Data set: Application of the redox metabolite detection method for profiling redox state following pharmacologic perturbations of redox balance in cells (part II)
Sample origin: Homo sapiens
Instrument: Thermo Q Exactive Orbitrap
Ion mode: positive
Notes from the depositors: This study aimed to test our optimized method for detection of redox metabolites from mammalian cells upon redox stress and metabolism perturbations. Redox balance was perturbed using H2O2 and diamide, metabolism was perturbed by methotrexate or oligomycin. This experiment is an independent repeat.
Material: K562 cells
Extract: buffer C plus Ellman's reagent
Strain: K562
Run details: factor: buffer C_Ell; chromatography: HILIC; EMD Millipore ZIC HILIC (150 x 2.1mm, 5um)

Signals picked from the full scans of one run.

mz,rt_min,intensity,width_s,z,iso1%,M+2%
252.123,0.19,6.2e4,71,-,-,-
392.038,0.19,5.4e4,19,-,-,-
422.383,0.19,5.1e4,16,-,-,-
233.175,0.21,4.9e4,88,-,-,-
210.028,0.24,2.0e5,57,-,-,-
210.930,0.26,6.4e4,75,-,-,-
170.997,0.26,4.8e4,16,-,-,-
130.050,0.34,5.3e4,10,-,-,-
248.150,0.39,6.5e4,42,-,-,-
252.923,0.39,5.7e4,36,-,-,-
209.139,0.39,5.1e4,48,-,-,-
171.100,0.39,4.9e4,24,-,-,-
173.128,0.41,5.5e4,44,-,-,-
361.365,0.41,5.5e4,16,-,-,-
225.196,0.41,4.9e4,49,-,-,-
274.165,0.41,4.7e4,16,-,-,-
103.956,0.46,7.8e4,59,-,-,-
446.347,0.46,5.3e4,33,-,-,-
123.117,0.46,4.8e4,58,-,-,-
155.107,0.49,6.2e4,88,-,-,-
306.300,0.49,5.1e4,40,-,-,-
126.959,0.49,4.7e4,21,-,-,-
149.013,0.51,1.3e5,57,-,-,-
611.183,0.51,5.9e4,50,-,-,-
151.012,0.54,6.3e4,62,-,-,-
415.211,0.54,5.4e4,42,-,-,-
145.986,0.54,4.7e4,16,-,-,-
415.042,0.54,4.6e4,30,-,-,-
128.953,0.56,2.1e5,15,-,-,-
257.152,0.56,6.5e4,42,-,-,-
546.400,0.64,5.4e4,30,-,-,-
205.144,0.64,5.0e4,21,-,-,-
208.934,0.66,1.6e5,80,-,-,-
172.133,0.66,4.8e4,56,-,-,-
357.283,0.66,4.7e4,37,-,-,-
146.980,0.69,3.6e5,65,-,-,-
230.175,0.69,6.2e4,10,-,-,-
184.889,0.69,4.6e4,12,-,-,-
211.169,0.69,4.5e4,44,-,-,-
222.950,0.71,8.6e4,75,-,-,-
468.298,0.71,5.6e4,59,-,-,-
332.005,0.71,5.2e4,58,-,-,-
332.999,0.71,4.8e4,22,-,-,-
121.966,0.71,4.7e4,30,-,-,-
261.121,0.74,4.7e4,43,-,-,-
149.060,0.84,6.1e4,52,-,-,-
570.457,0.84,5.4e4,39,-,-,-
472.363,0.84,5.4e4,26,-,-,-
327.078,0.84,4.8e4,9,-,-,-
478.389,0.84,4.8e4,22,-,-,-
198.112,0.84,4.6e4,35,-,-,-
144.982,0.86,7.5e5,87,1,6,-
128.953,0.86,3.3e5,18,-,-,-
282.221,0.86,6.1e4,42,-,-,-
142.086,0.86,5.5e4,63,-,-,-
226.159,0.86,5.2e4,62,-,-,-
709.513,0.86,4.8e4,31,-,-,-
342.300,0.89,6.3e4,88,-,-,-
394.352,0.89,5.8e4,85,-,-,-
502.373,0.89,5.7e4,22,-,-,-
300.169,0.89,5.2e4,63,-,-,-
294.227,0.89,4.8e4,36,-,-,-
192.138,0.91,6.4e4,63,-,-,-
157.170,0.91,5.9e4,69,-,-,-
74.113,0.91,5.6e4,16,-,-,-
446.347,0.91,4.8e4,11,-,-,-
471.105,0.94,5.2e4,37,-,-,-
74.099,0.96,1.6e5,7,-,-,-
234.918,0.96,5.2e4,22,-,-,-
128.953,0.99,3.3e5,8,-,-,-
236.113,0.99,4.8e4,14,-,-,-
193.095,1.01,6.7e4,53,-,-,-
250.051,1.01,5.3e4,31,-,-,-
256.263,1.05,4.5e4,23,-,-,-
736.542,1.12,7.6e4,17,-,-,-
456.306,1.12,4.6e4,18,-,-,-
111.055,1.16,6.1e4,11,-,-,-
262.165,1.16,4.8e4,9,-,-,-
357.283,1.19,4.5e4,11,-,-,-
153.102,1.27,5.4e4,11,-,-,-
223.119,1.27,5.2e4,11,-,-,-
410.185,1.27,4.9e4,40,-,-,-
130.966,1.30,9.6e4,22,-,-,-
209.103,1.30,5.2e4,26,-,-,-
169.977,1.34,1.3e5,15,-,-,-
231.007,1.34,6.2e4,28,-,-,-
220.119,1.34,5.2e4,22,-,-,-
180.113,1.34,5.2e4,26,-,-,-
141.102,1.34,5.0e4,26,-,-,-
153.077,1.38,4.7e4,13,-,-,-
154.134,1.38,4.5e4,9,-,-,-
162.907,1.41,8.2e4,15,-,-,-
684.202,1.41,5.2e4,26,-,-,-
250.188,1.41,4.9e4,9,-,-,-
184.889,1.45,8.2e4,13,-,-,-
156.138,1.48,5.1e4,11,-,-,-
125.084,1.48,4.8e4,15,-,-,-
237.196,1.52,5.6e5,51,-,-,-
89.107,1.52,9.0e4,11,-,-,-
257.152,1.52,7.5e4,26,-,-,-
300.169,1.52,5.8e4,9,-,-,-
167.107,1.52,4.9e4,11,-,-,-
172.133,1.52,4.9e4,13,-,-,-
332.999,1.52,4.8e4,11,-,-,-
517.388,1.63,8.9e5,13,-,-,-
882.599,1.63,7.2e5,11,-,-,-
738.504,1.63,7.1e5,9,-,-,-
532.351,1.63,7.0e5,11,-,-,-
496.420,1.63,5.0e5,13,-,-,-
536.165,1.66,9.5e5,13,-,-,-
89.842,1.66,9.2e5,15,-,-,-
770.565,1.66,9.2e5,17,1,54,-
730.570,1.66,8.2e5,19,-,-,-
795.570,1.66,8.1e5,11,1,65,-
86.951,1.66,7.8e5,15,-,-,-
424.362,1.66,7.7e5,17,-,-,-
444.298,1.66,7.0e5,13,-,-,-
822.633,1.66,6.8e5,15,-,-,-
89.618,1.66,6.7e5,13,-,-,-
89.841,1.66,6.0e5,15,-,-,-
86.950,1.66,5.7e5,17,-,-,-
537.165,1.66,5.6e5,6,-,-,-
89.617,1.66,5.6e5,11,-,-,-
81.618,1.66,5.5e5,13,-,-,-
758.219,1.66,5.2e5,13,1,56,-
700.570,1.66,5.1e5,21,-,-,-
538.163,1.66,4.9e5,6,-,-,-
92.508,1.66,4.5e5,11,-,-,-
89.953,1.66,4.3e5,17,-,-,-
89.730,1.66,4.0e5,9,-,-,-
86.727,1.66,3.8e5,11,-,-,-
89.728,1.66,3.8e5,11,-,-,-
87.063,1.66,3.7e5,11,-,-,-
92.619,1.66,3.3e5,9,-,-,-
84.395,1.70,9.4e5,17,-,-,-
512.415,1.70,9.2e5,11,-,-,-
84.730,1.70,8.5e5,19,-,-,-
452.394,1.70,7.7e5,13,-,-,-
445.330,1.70,7.3e5,13,-,-,-
336.310,1.70,5.9e5,17,-,-,-
728.556,1.70,4.9e5,23,-,-,-
749.615,1.70,4.8e5,19,-,-,-
92.732,1.70,4.7e5,13,-,-,-
416.267,1.70,4.4e5,11,-,-,-
81.170,1.70,4.0e5,13,-,-,-
78.614,1.70,3.9e5,19,-,-,-
82.731,1.70,3.8e5,17,-,-,-
78.280,1.70,3.8e5,11,-,-,-
90.065,1.70,3.7e5,15,-,-,-
82.950,1.70,3.6e5,17,-,-,-
78.278,1.70,3.5e5,13,-,-,-
81.616,1.70,3.4e5,17,-,-,-
78.502,1.74,8.7e5,19,-,-,-
692.520,1.74,8.6e5,19,1,56,-
125.000,1.74,7.9e5,17,-,-,-
82.955,1.74,6.4e5,17,-,-,-
326.305,1.74,5.6e5,11,-,-,-
650.438,1.74,5.5e5,11,-,-,-
488.325,1.74,5.2e5,17,-,-,-
728.521,1.74,4.6e5,11,-,-,-
87.174,1.74,4.2e5,19,-,-,-
79.840,1.74,3.9e5,17,-,-,-
87.062,1.74,3.1e5,13,-,-,-
81.728,1.74,2.9e5,15,-,-,-
743.576,1.77,9.2e5,19,-,-,-
721.555,1.77,9.0e5,23,-,-,-
401.340,1.77,6.9e5,13,-,-,-
82.954,1.77,5.6e5,19,-,-,-
190.145,1.77,5.0e5,19,-,-,-
78.615,1.77,4.9e5,19,-,-,-
83.065,1.77,3.8e5,13,-,-,-
87.734,1.77,3.6e5,15,-,-,-
83.066,1.77,3.3e5,19,-,-,-
77.950,1.77,3.1e5,8,-,-,-
82.951,1.77,3.1e5,15,-,-,-
75.388,1.77,3.0e5,13,-,-,-
90.513,1.77,2.6e5,11,-,-,-
690.505,1.81,9.2e5,19,1,52,-
78.173,1.81,7.7e5,17,-,-,-
316.320,1.81,7.3e5,15,-,-,-
87.623,1.81,6.5e5,19,-,-,-
360.180,1.81,5.6e5,11,-,-,-
425.010,1.81,5.4e5,8,-,-,-
342.300,1.81,5.1e5,13,-,-,-
757.620,1.81,5.1e5,11,-,-,-
87.621,1.81,4.5e5,19,-,-,-
406.999,1.81,4.4e5,8,-,-,-
603.533,1.81,4.4e5,11,-,-,-
78.286,1.81,4.3e5,17,-,-,-
674.510,1.81,4.1e5,11,-,-,-
356.279,1.81,3.8e5,8,-,-,-
372.065,1.81,3.8e5,8,-,-,-
78.285,1.81,3.6e5,30,-,-,-
81.730,1.81,2.9e5,17,-,-,-
550.350,1.81,2.6e5,8,-,-,-
287.148,1.81,2.1e5,11,-,-,-
80.064,1.81,2.0e5,8,-,-,-
842.659,1.84,8.7e5,28,1,54,-
456.052,1.84,7.1e5,11,-,-,-
570.354,1.84,7.0e5,17,-,-,-
